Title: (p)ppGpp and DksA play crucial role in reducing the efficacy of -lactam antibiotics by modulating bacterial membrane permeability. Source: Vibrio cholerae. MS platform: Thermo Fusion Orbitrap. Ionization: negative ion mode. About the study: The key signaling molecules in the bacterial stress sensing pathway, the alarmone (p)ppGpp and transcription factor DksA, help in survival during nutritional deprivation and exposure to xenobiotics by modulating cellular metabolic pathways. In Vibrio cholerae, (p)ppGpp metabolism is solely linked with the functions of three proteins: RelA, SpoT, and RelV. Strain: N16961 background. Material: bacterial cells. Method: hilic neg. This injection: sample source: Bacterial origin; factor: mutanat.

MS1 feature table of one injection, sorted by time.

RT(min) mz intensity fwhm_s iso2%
2.09 695.666 1.5e4 28 -
2.09 694.335 1.5e4 32 -
2.09 661.995 1.4e4 21 -
2.09 949.745 1.4e4 25 -
2.09 703.641 1.2e4 25 -
2.09 929.008 1.1e4 28 -
2.09 863.510 1.0e4 12 -
2.09 851.257 9.8e3 23 -
2.09 850.259 8.9e3 23 -
2.12 839.504 4.3e4 32 -
2.12 659.332 3.6e4 32 -
2.12 802.671 2.5e4 25 -
2.12 466.984 1.9e4 30 -
2.12 768.667 1.7e4 34 -
2.12 821.005 1.5e4 27 -
2.12 981.679 1.3e4 21 -
2.12 980.347 1.2e4 30 -
2.12 981.012 1.2e4 18 -
2.12 818.342 1.2e4 25 -
2.12 842.740 1.1e4 41 -
2.12 353.988 1.1e4 16 -
2.12 747.006 1.1e4 27 -
2.12 589.992 1.0e4 23 -
2.12 408.655 9.7e3 11 -
2.12 697.664 9.0e3 18 -
2.15 659.998 4.0e4 30 -
2.15 765.339 3.1e4 28 -
2.15 408.988 3.0e4 32 -
2.15 872.676 2.5e4 36 -
2.15 837.674 2.4e4 21 -
2.15 841.004 2.3e4 28 -
2.15 732.666 1.9e4 27 -
2.15 623.996 1.7e4 32 -
2.15 819.008 1.6e4 28 -
2.15 845.648 1.5e4 43 -
2.15 839.255 1.4e4 32 -
2.15 925.014 1.4e4 30 -
2.15 733.331 1.2e4 32 -
2.15 903.263 1.2e4 9 75
2.15 478.660 1.2e4 27 -
